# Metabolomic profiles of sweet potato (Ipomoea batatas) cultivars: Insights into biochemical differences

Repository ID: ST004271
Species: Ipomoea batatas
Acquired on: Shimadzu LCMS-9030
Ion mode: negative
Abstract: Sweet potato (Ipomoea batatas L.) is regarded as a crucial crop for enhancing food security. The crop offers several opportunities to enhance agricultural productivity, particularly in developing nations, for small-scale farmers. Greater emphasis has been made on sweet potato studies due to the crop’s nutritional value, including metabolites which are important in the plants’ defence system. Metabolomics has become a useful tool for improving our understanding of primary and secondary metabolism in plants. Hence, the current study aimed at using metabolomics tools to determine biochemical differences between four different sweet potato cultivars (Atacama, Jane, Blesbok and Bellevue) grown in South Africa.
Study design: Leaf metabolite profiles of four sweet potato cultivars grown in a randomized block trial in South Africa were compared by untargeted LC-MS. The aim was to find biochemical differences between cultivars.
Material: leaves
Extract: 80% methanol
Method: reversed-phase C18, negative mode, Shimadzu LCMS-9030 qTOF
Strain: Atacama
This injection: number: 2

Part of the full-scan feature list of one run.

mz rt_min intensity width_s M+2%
298.8075 5.60 1.2e3 96 -
549.2384 5.66 1.3e3 5 -
483.2396 5.66 1.2e3 5 -
629.2265 5.68 2.5e3 5 -
233.1546 5.68 2.1e3 5 -
350.2470 5.68 1.4e3 5 -
717.2937 5.69 1.8e3 17 -
221.9469 5.71 1.2e3 39 -
277.1446 5.74 1.7e3 6 -
431.2442 5.78 1.6e3 6 -
461.2318 5.80 1.0e3 12 -
235.9262 5.81 1.4e3 36 -
433.2597 5.83 1.4e3 6 -
463.2478 5.85 1.4e3 7 -
355.1956 5.87 1.1e3 8 -
707.3510 5.90 2.9e3 5 -
531.2818 5.91 1.6e3 6 -
315.2544 5.92 1.4e3 4 -
697.3218 5.92 1.1e3 4 -
695.3515 5.95 2.1e3 5 -
112.9852 5.95 2.0e3 44 -
696.3545 5.96 1.1e3 5 -
709.3226 5.96 1.3e3 5 -
563.2542 5.98 4.1e3 9 -
383.2231 5.99 1.1e3 5 -
741.1471 6.00 1.6e3 5 -
576.2576 6.01 3.4e3 9 -
673.2172 6.01 1.6e3 6 39
438.1352 6.01 1.1e3 4 -
551.2542 6.03 2.0e3 9 -
577.2569 6.03 1.3e3 11 -
884.4235 6.04 1.4e3 6 -
501.2273 6.05 2.2e3 7 -
591.2587 6.05 1.4e3 7 -
497.2352 6.05 1.2e3 2 -
719.3512 6.05 3.0e3 7 -
529.2573 6.06 3.0e3 6 -
465.2759 6.07 2.4e3 5 -
883.4202 6.07 2.6e3 6 -
501.2343 6.07 1.9e3 7 -
